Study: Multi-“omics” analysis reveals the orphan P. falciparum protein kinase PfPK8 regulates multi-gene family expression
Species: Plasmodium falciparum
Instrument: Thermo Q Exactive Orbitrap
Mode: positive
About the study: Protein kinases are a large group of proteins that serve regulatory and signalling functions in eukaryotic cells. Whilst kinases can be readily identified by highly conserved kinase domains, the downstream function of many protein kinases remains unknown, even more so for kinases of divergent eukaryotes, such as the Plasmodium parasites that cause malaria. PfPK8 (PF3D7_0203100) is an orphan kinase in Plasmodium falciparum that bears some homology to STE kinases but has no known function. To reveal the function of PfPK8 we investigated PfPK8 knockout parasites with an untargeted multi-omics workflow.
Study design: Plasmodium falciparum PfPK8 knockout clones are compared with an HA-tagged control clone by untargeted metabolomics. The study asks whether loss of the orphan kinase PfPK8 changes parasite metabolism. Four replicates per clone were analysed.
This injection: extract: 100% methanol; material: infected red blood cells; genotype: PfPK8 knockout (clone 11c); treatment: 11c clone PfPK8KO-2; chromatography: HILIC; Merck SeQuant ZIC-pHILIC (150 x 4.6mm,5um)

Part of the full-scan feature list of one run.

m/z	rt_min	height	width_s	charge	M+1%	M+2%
416.860	15.58	1.3e6	10	-	-	-
98.984	15.60	2.3e6	12	-	-	-
319.072	15.61	3.3e6	12	1	10	5
196.961	15.61	2.8e6	10	-	-	-
106.050	15.64	9.8e6	14	1	3	1
142.026	15.79	1.3e7	14	1	2	1
308.091	15.79	2.5e6	53	1	12	-
418.204	15.79	1.6e6	11	1	17	4
283.045	15.81	7.5e6	12	1	5	2
424.064	15.81	2.3e6	10	1	8	4
584.089	16.00	1.4e6	13	1	20	5
447.068	16.14	5.3e6	12	1	15	3
186.016	16.14	1.4e6	11	-	-	-
241.031	16.15	3.4e6	12	1	8	10
389.132	16.24	3.3e6	12	1	15	3
191.066	16.31	1.4e6	12	-	-	-
284.172	16.32	1.5e6	25	1	13	-
262.140	16.34	3.6e6	12	1	10	2
177.051	16.34	3.2e6	10	1	6	1
134.045	16.36	1.3e6	11	1	5	-
364.065	16.42	3.0e6	12	1	12	2
399.144	16.46	9.4e6	18	1	18	-
744.082	16.49	2.1e6	14	-	-	-
277.103	16.51	1.8e6	12	1	11	-
374.155	16.54	8.1e6	11	1	18	-
204.134	16.73	1.5e6	15	1	9	-
427.095	16.80	4.1e6	12	1	16	9
203.053	16.93	2.9e6	13	1	7	1
263.087	16.93	1.6e6	20	1	10	-
261.037	16.98	1.4e6	11	1	8	-
198.097	17.01	7.5e6	8	1	6	1
249.072	17.03	2.4e6	12	1	10	2
219.134	17.10	1.3e6	12	1	9	-
711.126	17.13	1.4e6	13	1	26	-
613.159	17.15	6.8e6	13	1	27	13
307.083	17.15	2.2e6	12	2	27	-
131.118	18.94	2.8e6	20	1	7	-
104.107	19.71	2.5e7	21	1	6	-
265.112	20.00	5.3e6	37	-	-	-
309.165	21.13	2.4e6	28	1	14	-
357.249	21.13	1.7e6	12	1	18	3
203.150	21.27	1.7e6	15	1	9	-
189.160	21.46	9.3e6	12	1	10	1
133.097	21.98	3.6e6	13	-	-	-
293.218	22.66	1.8e6	12	1	13	-
169.095	22.66	1.8e6	18	-	-	-
147.113	22.70	3.2e7	14	1	7	-
130.086	22.70	5.3e6	14	1	7	-
349.230	23.67	1.3e6	13	1	15	1
175.119	23.72	5.2e7	20	1	6	-
716.829	26.21	3.5e6	15	1	11	-
738.811	26.21	1.3e6	14	-	-	-
380.874	26.23	5.2e6	16	1	5	5
548.865	26.23	4.5e6	15	1	9	-
252.928	26.23	3.6e6	16	-	-	-
486.865	26.23	3.2e6	16	-	-	-
358.918	26.23	2.7e6	18	-	-	-
778.830	26.23	1.6e6	16	1	12	-
128.953	26.24	6.0e7	19	1	1	1
234.918	26.24	2.3e7	17	-	-	-
168.946	26.24	2.2e7	18	1	1	1
274.910	26.24	1.3e7	16	-	-	-
318.900	26.24	9.9e6	16	1	3	3
340.882	26.24	9.5e6	16	1	4	-
296.918	26.24	9.3e6	16	1	4	2
380.900	26.24	5.6e6	16	1	5	-
526.883	26.24	5.5e6	16	1	9	-
402.882	26.24	5.1e6	16	1	6	3
464.883	26.24	4.4e6	16	-	-	-
632.847	26.24	4.0e6	15	1	10	-
424.864	26.24	3.0e6	15	-	-	-
570.847	26.24	2.7e6	16	-	-	-
610.865	26.24	2.6e6	15	1	8	-
212.936	26.24	2.5e6	18	1	2	-
800.812	26.24	2.5e6	16	1	15	4
694.847	26.24	2.2e6	16	-	-	-
654.829	26.24	2.0e6	15	1	9	-
274.934	26.24	1.9e6	18	-	-	-
884.794	26.24	1.8e6	14	1	17	-
552.809	26.24	1.6e6	16	1	10	-
508.846	26.24	1.4e6	15	-	-	-
674.838	26.24	1.3e6	15	-	-	-
442.901	26.24	1.3e6	17	-	-	-
446.846	26.26	5.4e6	16	1	6	-
176.875	26.95	1.1e7	15	-	-	-
178.873	26.95	2.4e6	15	1	2	7
276.831	26.95	1.5e6	15	1	3	31
94.930	26.98	4.8e6	18	-	-	-
212.095	27.93	5.6e6	26	1	8	-
276.196	28.14	3.0e6	20	1	21	-
100.076	28.14	1.6e6	446	-	-	-
149.023	28.19	1.3e6	25	-	-	-
279.159	28.21	3.0e6	19	1	18	-
158.154	28.21	1.9e6	19	1	8	-
497.337	28.21	1.4e6	14	1	32	-
393.311	28.22	1.7e6	22	1	27	-
192.138	28.24	4.8e6	19	-	-	-
145.097	28.24	3.3e6	51	1	5	-
398.326	28.25	1.5e6	16	-	-	-
247.165	28.25	1.3e6	33	-	-	-
313.248	28.27	2.1e6	44	-	-	-
285.254	28.27	1.7e6	20	-	-	-
227.175	28.29	3.7e7	45	-	-	-
215.175	28.29	1.4e7	40	-	-	-
340.303	28.29	3.8e6	11	2	42	-
453.410	28.29	3.0e6	10	-	-	-
340.225	28.29	2.4e6	11	-	-	-
198.149	28.29	2.1e6	45	-	-	-
230.248	28.30	2.2e6	16	-	-	-
128.071	28.30	1.8e6	51	-	-	-
679.633	28.30	1.5e6	10	1	43	-
340.204	28.35	1.7e6	11	2	42	-
216.179	28.38	1.7e6	36	-	-	-
401.264	28.40	3.3e7	36	1	23	4
441.343	28.40	4.5e6	31	1	26	-
340.216	28.41	4.8e6	7	2	38	-
453.276	28.41	3.4e6	8	-	-	-
724.570	28.43	1.9e6	21	-	-	-
331.254	28.46	2.9e6	35	2	55	-
228.179	28.49	4.3e6	44	-	-	-
475.325	28.49	1.6e6	28	1	31	-
470.370	28.50	4.7e7	32	1	28	5
351.250	28.50	3.4e6	28	-	-	-
453.396	28.52	2.2e6	15	-	-	-
679.606	28.52	1.6e6	7	-	-	-
229.154	28.52	1.3e6	31	-	-	-
144.138	28.53	7.0e6	16	1	10	-
412.304	28.53	2.8e6	21	-	-	-
597.434	28.53	1.9e6	20	1	42	-
340.259	28.55	3.2e8	37	2	41	-
453.343	28.55	2.4e8	34	1	26	4
679.511	28.55	1.7e8	28	1	42	10
696.538	28.55	2.3e7	23	1	51	10
453.845	28.55	1.6e7	33	1	8	-
243.170	28.55	5.7e6	46	-	-	-
701.493	28.55	5.5e6	20	1	46	-
172.169	28.55	4.7e6	15	1	11	-
299.220	28.55	4.3e6	28	2	35	-
277.229	28.55	2.4e6	35	-	-	-
334.259	28.55	1.9e6	31	-	-	-
231.185	28.55	1.6e6	17	-	-	-
231.170	28.55	1.4e6	43	-	-	-
371.265	28.56	6.2e6	34	1	23	-
200.201	28.56	5.5e6	17	-	-	-
348.257	28.56	3.9e6	32	2	37	-
469.339	28.56	3.4e6	31	-	-	-
462.349	28.56	2.2e6	12	2	82	-
340.224	28.58	2.9e6	11	-	-	-
412.806	28.58	1.8e6	8	-	-	-
340.303	28.59	3.3e6	6	2	44	-
453.411	28.59	2.6e6	6	-	-	-
679.634	28.59	1.7e6	9	-	-	-
453.275	28.64	2.4e6	7	1	26	-
276.728	28.66	5.2e6	48	-	-	-
340.316	28.66	1.7e6	5	2	39	-
340.716	28.66	1.6e6	7	-	-	-
340.294	28.67	2.2e6	6	-	-	-
339.251	28.69	2.1e6	33	-	-	-
340.302	28.74	2.9e6	9	2	45	-
340.204	28.74	1.3e6	11	2	39	-
151.032	30.26	3.3e6	18	1	7	5
